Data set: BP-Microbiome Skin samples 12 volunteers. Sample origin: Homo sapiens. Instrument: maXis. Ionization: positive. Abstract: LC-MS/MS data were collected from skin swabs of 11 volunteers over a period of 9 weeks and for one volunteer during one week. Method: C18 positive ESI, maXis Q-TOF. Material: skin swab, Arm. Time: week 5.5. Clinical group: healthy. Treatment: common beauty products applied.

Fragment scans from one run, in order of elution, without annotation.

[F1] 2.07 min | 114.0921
```text
(114.0909, 100)
(113.0678, 20)
(113.0276, 52)
```

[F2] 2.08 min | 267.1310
```text
(267.1282, 100)
(251.1905, 16)
(250.9354, 34)
(241.2034, 44)
(198.9868, 52)
(187.1194, 37)
(186.1119, 30)
(173.0525, 49)
(147.8360, 36)
(115.0782, 60)
(101.0938, 45)
(97.1024, 12)
(87.0420, 54)
```

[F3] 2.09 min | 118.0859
```text
(118.0869, 100)
(75.0539, 24)
```

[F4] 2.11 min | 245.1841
```text
(243.1802, 100)
(212.0316, 95)
(203.1388, 87)
(201.1181, 94)
(191.8148, 10)
(191.1107, 56)
(187.0908, 65)
(175.1482, 75)
```

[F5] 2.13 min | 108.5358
```text
(98.5288, 40)
(98.5102, 100)
(96.8773, 5)
```

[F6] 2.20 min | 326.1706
```text
(326.1662, 100)
(320.9778, 8)
(308.9967, 15)
(307.0150, 12)
(286.0812, 10)
(285.7518, 10)
(285.2882, 17)
(283.1734, 16)
(282.1774, 9)
(281.1694, 15)
(280.1664, 48)
(275.3403, 21)
(275.1226, 12)
(265.1414, 7)
(253.8823, 22)
(253.1512, 19)
(235.1445, 16)
(194.0794, 17)
(167.9212, 23)
(162.0713, 16)
(111.1126, 6)
(99.0812, 18)
(93.0380, 8)
(87.0477, 15)
```

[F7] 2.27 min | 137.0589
```text
(137.0624, 100)
(120.0444, 41)
(107.8821, 73)
(79.0232, 60)
```

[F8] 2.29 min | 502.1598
```text
(502.1635, 100)
(500.4125, 31)
(499.5946, 40)
(499.1636, 22)
(496.9055, 36)
(495.8072, 27)
(462.7195, 22)
(457.1134, 21)
(422.2188, 20)
(391.8907, 19)
(383.2145, 20)
(375.1205, 21)
(374.2662, 36)
(369.1056, 26)
(335.0869, 21)
(328.2121, 28)
(321.0523, 35)
(317.0859, 36)
(299.1175, 34)
(285.1671, 29)
(249.1970, 19)
(241.1355, 28)
(237.1606, 22)
(236.0597, 22)
(220.0727, 18)
(211.0804, 30)
(196.0060, 27)
(181.0751, 38)
```

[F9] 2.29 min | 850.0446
```text
(850.0436, 100)
(808.9899, 48)
(808.5140, 26)
(808.0012, 44)
(706.9635, 25)
(676.0276, 35)
(675.9807, 44)
(655.9703, 22)
(603.6918, 37)
(594.2582, 27)
(502.1438, 26)
(501.1497, 35)
(498.1426, 31)
(455.9708, 25)
(441.1386, 27)
(408.0150, 31)
(381.9042, 22)
(381.0306, 25)
(380.9530, 28)
(371.1614, 21)
(328.9689, 25)
(318.9293, 23)
(288.9360, 21)
(264.9276, 24)
(232.9152, 29)
(221.9494, 33)
(217.1130, 36)
(155.0030, 30)
```

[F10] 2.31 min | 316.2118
```text
(316.2107, 100)
(314.1652, 19)
(282.0069, 21)
(281.1063, 27)
(278.3036, 32)
(274.0748, 32)
(265.1477, 16)
(255.1221, 17)
(251.0911, 29)
(233.0426, 19)
(229.1262, 29)
(227.1085, 20)
(225.7475, 25)
(220.0727, 21)
(209.1181, 17)
(209.0798, 16)
(208.0702, 18)
(197.0789, 56)
(195.0581, 27)
(194.0543, 45)
(193.0476, 46)
(185.0855, 17)
(182.0581, 24)
(179.0344, 24)
(177.0556, 24)
(149.0614, 34)
(102.1057, 31)
(92.0263, 23)
```

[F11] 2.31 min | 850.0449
```text
(850.0551, 49)
(846.6850, 32)
(808.9993, 32)
(807.9998, 72)
(789.9737, 32)
(784.7637, 48)
(782.7268, 100)
(695.9805, 32)
(676.0392, 37)
(639.0649, 34)
(571.1867, 32)
(567.3069, 32)
(523.9664, 50)
(506.4249, 39)
(451.9554, 32)
(428.2571, 32)
(419.0265, 40)
(378.1219, 32)
(352.0987, 32)
(343.0742, 38)
(337.9496, 32)
(299.1106, 32)
(255.1189, 33)
(228.9156, 36)
(210.9995, 32)
(185.0558, 37)
(163.0799, 33)
(153.0514, 32)
```

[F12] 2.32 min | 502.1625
```text
(502.1602, 100)
(500.3813, 32)
(499.1902, 30)
(487.9110, 18)
(479.2249, 62)
(479.1248, 38)
(465.1859, 25)
(464.1531, 26)
(460.9935, 33)
(446.1505, 34)
(436.2545, 40)
(428.0103, 37)
(387.3741, 34)
(383.1017, 40)
(382.1684, 38)
(363.1774, 45)
(325.1652, 25)
(317.0788, 54)
(309.1257, 43)
(301.0839, 30)
(281.1296, 51)
(273.0884, 31)
(272.1201, 42)
(246.1062, 27)
(219.1065, 34)
(211.0948, 26)
(188.0833, 46)
(123.0447, 41)
```

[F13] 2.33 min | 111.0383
```text
(109.0291, 100)
(99.8763, 32)
(96.0066, 61)
```

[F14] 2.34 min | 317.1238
```text
(315.1456, 36)
(301.1358, 49)
(281.0974, 75)
(267.1521, 37)
(253.0688, 57)
(235.0935, 36)
(227.0869, 71)
(218.1924, 48)
(209.0786, 100)
(207.1050, 44)
(203.0285, 38)
(198.0906, 48)
(197.0811, 79)
(194.0559, 43)
(187.1549, 63)
(184.0755, 52)
(183.0682, 36)
(182.0502, 48)
(181.0243, 52)
(170.0609, 74)
(167.0704, 83)
(155.0748, 40)
(151.0341, 55)
(134.0710, 36)
(133.0510, 46)
(117.0532, 48)
(96.0495, 48)
(85.0468, 52)
```

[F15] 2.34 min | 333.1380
```text
(333.1389, 23)
(331.2626, 27)
(316.1911, 34)
(305.0883, 35)
(303.1227, 37)
(292.2265, 28)
(286.1349, 37)
(273.0852, 25)
(270.1726, 26)
(256.0757, 37)
(243.0967, 26)
(239.1302, 18)
(225.0999, 29)
(205.0930, 37)
(200.0709, 28)
(194.1292, 21)
(188.0916, 37)
(188.0682, 37)
(185.1235, 37)
(168.0706, 55)
(167.0715, 100)
(151.0732, 41)
(150.9828, 14)
(150.0682, 37)
(149.0589, 97)
(143.0414, 26)
(137.0619, 25)
(130.0754, 29)
```

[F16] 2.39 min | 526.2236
```text
(480.9716, 51)
(393.0681, 49)
(389.6624, 35)
(348.1587, 40)
(347.1944, 49)
(347.1538, 70)
(337.1023, 32)
(331.0959, 38)
(311.1772, 39)
(311.1209, 77)
(293.1158, 31)
(289.0745, 31)
(283.1503, 41)
(275.1046, 46)
(267.1259, 45)
(253.0908, 37)
(253.0687, 31)
(252.1114, 40)
(233.0972, 46)
(225.0879, 100)
(211.0740, 66)
(207.0649, 33)
(206.9962, 43)
(195.1027, 70)
(185.0287, 57)
(181.0964, 30)
(155.0846, 36)
(148.1480, 45)
```

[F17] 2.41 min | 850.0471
```text
(810.0084, 16)
(809.0283, 17)
(809.0028, 15)
(808.0051, 100)
(790.3535, 21)
(777.2468, 21)
(761.5209, 19)
(735.5297, 23)
(734.8398, 17)
(656.9938, 16)
(645.1397, 18)
(598.0488, 24)
(595.9068, 18)
(591.6053, 18)
(563.1666, 17)
(543.9581, 15)
(479.9867, 19)
(451.9507, 18)
(428.0349, 17)
(409.1823, 16)
(379.0734, 17)
(291.0890, 26)
(250.1518, 21)
(236.9585, 16)
(233.0820, 22)
(228.9125, 17)
(215.9721, 20)
(184.9665, 29)
```

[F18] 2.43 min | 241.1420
```text
(241.1415, 100)
(236.7504, 66)
(223.1979, 43)
(223.1652, 37)
(223.1147, 51)
(197.1259, 53)
(176.1151, 50)
(172.9871, 83)
(172.2088, 97)
(167.1054, 42)
(165.1248, 38)
(161.1310, 48)
(149.1296, 64)
(132.1055, 77)
(125.0906, 54)
(123.0843, 75)
(109.0975, 31)
(86.0987, 51)
```

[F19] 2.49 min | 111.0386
```text
(111.0385, 43)
(109.0332, 27)
(100.0295, 43)
(99.0079, 100)
(88.0203, 37)
(88.0054, 30)
```

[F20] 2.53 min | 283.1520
```text
(283.1506, 100)
(281.1230, 15)
(279.0470, 12)
(277.0912, 25)
(267.1422, 15)
(265.1406, 13)
(259.0318, 14)
(223.1149, 22)
(222.1153, 14)
(197.0204, 20)
(193.1609, 15)
(191.1410, 15)
(169.0797, 20)
(159.9397, 5)
(143.1032, 15)
(123.0822, 15)
(101.0598, 15)
(83.0530, 11)
```

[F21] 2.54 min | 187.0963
```text
(187.0982, 100)
(169.0897, 66)
(163.1155, 26)
(152.1110, 45)
(151.9811, 53)
(151.0796, 49)
(141.1362, 35)
(133.1170, 14)
(133.0693, 61)
(123.0806, 63)
(101.0199, 37)
```

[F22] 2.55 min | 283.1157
```text
(283.1132, 94)
(281.0930, 63)
(266.1457, 71)
(265.1391, 100)
(259.0267, 61)
(251.0852, 86)
(247.1292, 89)
(223.1000, 66)
(196.1285, 69)
(190.9844, 78)
(185.0964, 43)
(181.0885, 39)
(179.0690, 70)
(177.0097, 41)
(173.0735, 48)
(162.0990, 47)
(136.0834, 64)
(135.9165, 18)
(95.0816, 88)
(85.0267, 70)
```

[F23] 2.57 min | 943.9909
```text
(943.9856, 100)
(875.3425, 22)
(873.1266, 23)
(861.6046, 24)
(785.6327, 25)
(701.0190, 21)
(665.9105, 29)
(645.5035, 33)
(630.1309, 20)
(627.1503, 21)
(596.1351, 20)
(581.1500, 20)
(575.2609, 21)
(562.1152, 21)
(541.1199, 22)
(491.1218, 30)
(472.9572, 32)
(468.1868, 26)
(467.1946, 22)
(445.0637, 21)
(425.0953, 26)
(423.1261, 31)
(345.1614, 23)
(321.9577, 20)
(283.1498, 31)
(266.1456, 32)
(177.0847, 26)
(163.0774, 23)
```

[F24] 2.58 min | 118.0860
```text
(118.2023, 3)
(118.0852, 100)
(118.0337, 20)
(117.9668, 17)
```

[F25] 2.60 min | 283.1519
```text
(283.1495, 100)
(267.2787, 30)
(267.1129, 19)
(265.1374, 36)
(251.0866, 45)
(207.0963, 12)
(205.1243, 28)
(187.1140, 31)
(182.1010, 28)
(181.0858, 26)
(159.1161, 33)
(123.1152, 25)
(105.0718, 33)
(94.0628, 41)
```

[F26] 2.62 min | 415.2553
```text
(413.1670, 47)
(387.1238, 28)
(383.1601, 37)
(367.1015, 31)
(352.9946, 38)
(338.1068, 33)
(331.1322, 31)
(298.3033, 43)
(295.1665, 44)
(266.1651, 46)
(242.1305, 36)
(226.1838, 44)
(217.1277, 32)
(216.1226, 93)
(202.1072, 81)
(197.0762, 42)
(194.0654, 59)
(189.0497, 36)
(187.1222, 64)
(177.1136, 45)
(136.0231, 38)
(134.0894, 36)
(133.0853, 100)
(130.0640, 42)
(127.0392, 43)
(123.1153, 31)
(107.0577, 49)
(89.0604, 93)
```

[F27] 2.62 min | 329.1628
```text
(327.1362, 26)
(286.1045, 34)
(281.1663, 45)
(275.1356, 44)
(270.1431, 37)
(269.1376, 100)
(253.0877, 40)
(249.1155, 32)
(244.0615, 46)
(242.0842, 50)
(235.1047, 43)
(215.1229, 46)
(211.0400, 41)
(204.1460, 39)
(203.0653, 51)
(201.0110, 28)
(190.9734, 29)
(183.0762, 27)
(173.0624, 52)
(171.0733, 24)
(157.0615, 34)
(149.0967, 43)
(149.0585, 63)
(131.0862, 42)
(116.0680, 26)
(115.0358, 33)
(107.0536, 39)
(102.0917, 28)
```

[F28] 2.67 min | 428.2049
```text
(428.2076, 100)
(419.7592, 20)
(411.1006, 18)
(410.2989, 16)
(408.2478, 19)
(407.2082, 18)
(394.2616, 25)
(388.1335, 18)
(385.0067, 18)
(384.2309, 15)
(373.9163, 26)
(339.0688, 19)
(333.9380, 26)
(331.1538, 18)
(318.1523, 23)
(316.9585, 19)
(293.0493, 23)
(280.1072, 17)
(277.1109, 17)
(245.1279, 25)
(241.2126, 16)
(233.0851, 20)
(227.1024, 19)
(226.1013, 24)
(188.0670, 18)
(184.0733, 56)
(104.1041, 27)
(102.0535, 26)
```

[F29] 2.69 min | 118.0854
```text
(118.0867, 100)
(99.9517, 19)
```

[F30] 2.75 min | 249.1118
```text
(249.1146, 100)
(233.1107, 25)
(231.1255, 24)
(219.1005, 13)
(217.0895, 15)
(216.0860, 5)
(215.1286, 16)
(213.0430, 26)
(204.0776, 44)
(192.0627, 17)
(190.0952, 19)
(189.1261, 22)
(188.0751, 27)
(187.0748, 22)
(184.0484, 25)
(178.0621, 26)
(177.1243, 25)
(177.0608, 13)
(171.0810, 23)
(170.0762, 21)
(170.0520, 29)
(167.0719, 21)
(159.0834, 41)
(131.0884, 27)
```

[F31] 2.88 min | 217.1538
```text
(217.1541, 56)
(183.1003, 78)
(182.1279, 42)
(181.0857, 53)
(177.0159, 48)
(174.0686, 45)
(171.1045, 29)
(161.1007, 41)
(159.0735, 37)
(157.1264, 38)
(157.0540, 23)
(155.1094, 56)
(140.1131, 50)
(139.1139, 100)
(121.1008, 36)
(113.0978, 56)
```

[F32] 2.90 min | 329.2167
```text
(329.2162, 100)
(327.1864, 36)
(312.1423, 27)
(312.0826, 31)
(311.1842, 29)
(311.1247, 31)
(309.0977, 31)
(295.1971, 31)
(295.1603, 37)
(295.1509, 29)
(275.1058, 40)
(272.1070, 65)
(253.0781, 30)
(251.1716, 28)
(237.0910, 27)
(225.1892, 33)
(214.1064, 34)
(205.1185, 35)
(195.0830, 40)
(194.0709, 41)
(189.1262, 31)
(156.1087, 40)
(155.1292, 34)
(154.0959, 41)
(149.0599, 32)
(129.0728, 33)
(102.1238, 26)
(99.0455, 40)
```

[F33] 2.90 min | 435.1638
```text
(418.1234, 26)
(417.1566, 39)
(401.2390, 23)
(377.2294, 26)
(363.1849, 25)
(355.1218, 27)
(337.1643, 31)
(311.1001, 43)
(311.0475, 30)
(310.2206, 28)
(267.1064, 36)
(266.1196, 23)
(261.1489, 30)
(251.0960, 24)
(235.0994, 32)
(233.0797, 22)
(221.0824, 30)
(221.0410, 23)
(219.1094, 24)
(217.1159, 27)
(201.0476, 32)
(188.0015, 23)
(181.0497, 100)
(176.1310, 30)
(169.0770, 40)
(168.0756, 23)
(167.0683, 42)
(129.0705, 27)
```

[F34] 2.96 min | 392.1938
```text
(392.1939, 66)
(351.0923, 19)
(341.1328, 16)
(307.1576, 22)
(301.1046, 19)
(299.1382, 20)
(287.1444, 28)
(285.1268, 19)
(263.0703, 16)
(261.1570, 17)
(260.1521, 100)
(253.0909, 22)
(219.0947, 18)
(191.1053, 19)
(190.0980, 16)
(189.0743, 19)
(182.0903, 17)
(179.0690, 16)
(172.1071, 20)
(172.0598, 21)
(163.0768, 20)
(159.0835, 19)
(149.0224, 26)
(140.0425, 21)
(139.1148, 17)
(121.0659, 16)
(120.0827, 22)
(116.0487, 25)
```

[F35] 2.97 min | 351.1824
```text
(351.1853, 100)
(349.6597, 37)
(336.2816, 41)
(335.2980, 35)
(335.1779, 47)
(333.0812, 52)
(332.1313, 43)
(331.1683, 36)
(327.1470, 35)
(317.1673, 55)
(310.1052, 52)
(303.1364, 33)
(276.0629, 41)
(265.0797, 45)
(260.1155, 34)
(252.1051, 46)
(248.9868, 40)
(235.1718, 33)
(232.1179, 36)
(191.0888, 50)
(185.1315, 40)
(185.0828, 40)
(185.0179, 40)
(181.0456, 38)
(164.9997, 38)
(159.0885, 47)
(149.0592, 36)
(125.0551, 46)
```

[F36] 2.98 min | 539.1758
```text
(526.9707, 39)
(522.3444, 50)
(519.5178, 48)
(501.2488, 51)
(489.1721, 51)
(479.1137, 45)
(478.2724, 44)
(469.1862, 43)
(420.8637, 37)
(408.2238, 58)
(369.2184, 41)
(357.8290, 55)
(343.1122, 54)
(339.1786, 38)
(325.0961, 43)
(323.1430, 64)
(312.0932, 38)
(299.1038, 55)
(244.0087, 55)
(233.0776, 51)
(231.1165, 44)
(230.1233, 54)
(219.0947, 47)
(211.0689, 44)
(197.0789, 37)
(181.0489, 100)
(161.0629, 52)
(151.0365, 44)
```

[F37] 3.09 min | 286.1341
```text
(286.1352, 100)
(274.8029, 94)
(270.1270, 31)
(269.1411, 53)
(259.0812, 37)
(256.0981, 44)
(253.1516, 87)
(251.1309, 27)
(247.7214, 49)
(247.0866, 54)
(244.8761, 60)
(240.2352, 68)
(239.0565, 56)
(233.1642, 73)
(233.1096, 41)
(217.1279, 15)
(211.0229, 60)
(181.9993, 79)
(179.0745, 67)
(151.0733, 40)
(151.0367, 42)
(125.0597, 60)
(111.1168, 71)
(109.1038, 46)
```

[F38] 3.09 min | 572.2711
```text
(511.1381, 31)
(487.2794, 30)
(438.2003, 39)
(423.1928, 50)
(406.2037, 39)
(405.1838, 100)
(394.8876, 33)
(387.1759, 39)
(371.2115, 32)
(355.1529, 66)
(347.1479, 30)
(317.0437, 30)
(309.1443, 41)
(305.1092, 34)
(287.0865, 42)
(285.1305, 35)
(257.0757, 30)
(251.1435, 40)
(232.1030, 33)
(217.2245, 30)
(215.1172, 29)
(199.0628, 32)
(167.1390, 50)
(167.0696, 84)
(163.0903, 33)
(153.0835, 41)
(118.9687, 35)
(109.0644, 43)
```

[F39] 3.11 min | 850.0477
```text
(850.0499, 86)
(811.0204, 47)
(807.9990, 100)
(805.0643, 43)
(757.6096, 39)
(648.9733, 50)
(646.2768, 51)
(618.0042, 38)
(604.1937, 37)
(603.2194, 58)
(544.3249, 46)
(540.7872, 55)
(511.0165, 38)
(497.0919, 42)
(482.8789, 42)
(460.9852, 43)
(442.1038, 41)
(441.1513, 50)
(433.2082, 56)
(419.1732, 43)
(384.9250, 45)
(339.1276, 37)
(234.9737, 48)
(227.0607, 39)
(217.0868, 38)
(181.0484, 53)
(145.1078, 57)
(127.0684, 42)
```

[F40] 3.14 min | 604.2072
```text
(604.2055, 100)
(601.2814, 12)
(588.2499, 11)
(535.3274, 11)
(461.7280, 11)
(442.1621, 11)
(425.1281, 12)
(416.0774, 10)
(405.4851, 11)
(401.1572, 11)
(390.1021, 14)
(371.1538, 10)
(371.1270, 11)
(325.0811, 11)
(321.1093, 11)
(317.1284, 11)
(289.0779, 11)
(286.1180, 15)
(277.0481, 12)
(265.1077, 12)
(218.1013, 13)
(217.0925, 10)
(216.1124, 12)
(205.0873, 14)
(202.0609, 14)
(185.0421, 11)
(174.0634, 12)
(127.0392, 14)
```

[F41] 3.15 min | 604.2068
```text
(604.2083, 81)
(602.3885, 50)
(597.0966, 75)
(593.3185, 68)
(560.2269, 51)
(547.1808, 59)
(540.1124, 48)
(537.3209, 47)
(523.2809, 51)
(457.0794, 50)
(442.2040, 46)
(441.1447, 54)
(435.1010, 49)
(423.3102, 53)
(392.0717, 53)
(337.1608, 65)
(305.1367, 44)
(296.1031, 100)
(290.1707, 57)
(277.1375, 60)
(275.0960, 50)
(267.1097, 63)
(211.0920, 59)
(184.0754, 49)
(181.0510, 59)
(179.0291, 60)
(175.0536, 64)
(139.0750, 67)
```

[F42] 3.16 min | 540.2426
```text
(526.9936, 20)
(424.2433, 20)
(358.1413, 21)
(353.1477, 20)
(343.1479, 34)
(343.1008, 26)
(332.1653, 37)
(331.1513, 34)
(326.1302, 22)
(325.1509, 27)
(285.1336, 27)
(267.0577, 21)
(255.0968, 39)
(243.0842, 21)
(239.1055, 26)
(226.7761, 23)
(221.1177, 63)
(217.1541, 27)
(199.0570, 24)
(193.0642, 23)
(181.0503, 53)
(177.0920, 100)
(164.0843, 24)
(163.0759, 58)
(161.0629, 28)
(151.0732, 20)
(137.0568, 23)
(127.0370, 20)
```

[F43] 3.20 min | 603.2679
```text
(600.3801, 27)
(587.2813, 28)
(534.0818, 32)
(533.5169, 27)
(489.2470, 28)
(441.1513, 30)
(433.1793, 48)
(416.1689, 46)
(415.2062, 36)
(415.1599, 100)
(413.1348, 27)
(380.1504, 26)
(357.1339, 45)
(347.0403, 26)
(335.2181, 27)
(317.1215, 37)
(273.0786, 28)
(267.1585, 27)
(263.0788, 61)
(252.2125, 28)
(252.0484, 29)
(245.0674, 80)
(209.0551, 32)
(205.0816, 46)
(181.0644, 28)
(168.0809, 27)
(167.0684, 30)
(161.0630, 29)
```

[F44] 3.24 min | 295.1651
```text
(295.1646, 100)
(281.0497, 18)
(280.1506, 16)
(279.1599, 16)
(278.1564, 19)
(277.2004, 20)
(277.1562, 49)
(274.1736, 20)
(249.1437, 20)
(237.2310, 19)
(234.0878, 21)
(233.1823, 24)
(205.1841, 5)
(189.0880, 18)
(185.1505, 15)
(183.0816, 20)
(175.1089, 24)
(173.1310, 10)
(171.1071, 17)
(166.8100, 38)
(165.0891, 21)
(161.0932, 18)
(148.1553, 37)
(148.1384, 13)
(140.0825, 16)
(121.0408, 24)
```

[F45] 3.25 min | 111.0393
```text
(107.5169, 28)
(99.5269, 42)
(98.5121, 100)
(97.0278, 44)
(93.0475, 35)
```

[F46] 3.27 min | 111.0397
```text
(108.5383, 57)
(102.0355, 54)
(100.7703, 43)
(99.5303, 100)
(99.0159, 58)
(98.5111, 48)
(97.0261, 19)
(90.5249, 36)
(79.5188, 50)
```

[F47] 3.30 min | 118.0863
```text
(118.0872, 100)
(77.4127, 24)
```

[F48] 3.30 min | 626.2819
```text
(624.3532, 45)
(624.3065, 44)
(606.6657, 65)
(605.1537, 46)
(597.8307, 40)
(491.1222, 44)
(413.1915, 51)
(402.9475, 40)
(393.1750, 49)
(375.1632, 47)
(357.1711, 41)
(356.0716, 49)
(316.1629, 47)
(315.1612, 41)
(309.1505, 45)
(298.1147, 43)
(297.1449, 71)
(289.9407, 44)
(279.1380, 100)
(261.0946, 40)
(244.0990, 51)
(237.0903, 40)
(225.0940, 48)
(223.0734, 44)
(207.0651, 41)
(197.1266, 42)
(175.0327, 46)
(133.0533, 50)
```

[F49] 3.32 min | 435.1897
```text
(435.1890, 100)
(433.2122, 20)
(419.1812, 21)
(417.4044, 18)
(399.1533, 17)
(381.2286, 16)
(356.9196, 21)
(308.8986, 24)
(299.0660, 18)
(297.1131, 17)
(296.0723, 21)
(282.1038, 16)
(275.1026, 17)
(235.1047, 22)
(233.0730, 28)
(225.0044, 17)
(221.0470, 27)
(206.1477, 17)
(184.1645, 21)
(182.0587, 23)
(149.0641, 21)
(140.0543, 17)
(139.0492, 34)
(137.0591, 22)
(135.1134, 19)
(133.0601, 18)
(117.0703, 17)
(107.0485, 25)
```

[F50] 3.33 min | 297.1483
```text
(297.1523, 100)
(295.1631, 35)
(284.0671, 18)
(279.0669, 35)
(278.1478, 31)
(277.1573, 35)
(259.7598, 28)
(257.1328, 28)
(253.1415, 34)
(245.2182, 44)
(239.2352, 47)
(239.1024, 33)
(237.0412, 44)
(234.0969, 64)
(192.1014, 46)
(191.1025, 48)
(189.0279, 28)
(184.1078, 53)
(152.0717, 21)
(143.0485, 33)
(103.0419, 48)
(101.0199, 54)
(95.0855, 30)
(85.0395, 58)
(80.9468, 52)
```

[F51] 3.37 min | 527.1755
```text
(525.1974, 20)
(524.2412, 20)
(463.2974, 22)
(459.5524, 20)
(428.1588, 23)
(415.2023, 24)
(371.1541, 19)
(355.0221, 19)
(344.0915, 19)
(343.1592, 20)
(343.1064, 68)
(331.0095, 23)
(242.0843, 21)
(233.0806, 21)
(221.0590, 24)
(199.0633, 22)
(185.0835, 25)
(182.0530, 18)
(181.0496, 100)
(154.0630, 21)
(135.0396, 19)
(129.1023, 22)
(127.0371, 23)
(125.0930, 22)
(123.0448, 24)
(105.0352, 20)
(104.0230, 22)
(87.0421, 20)
```
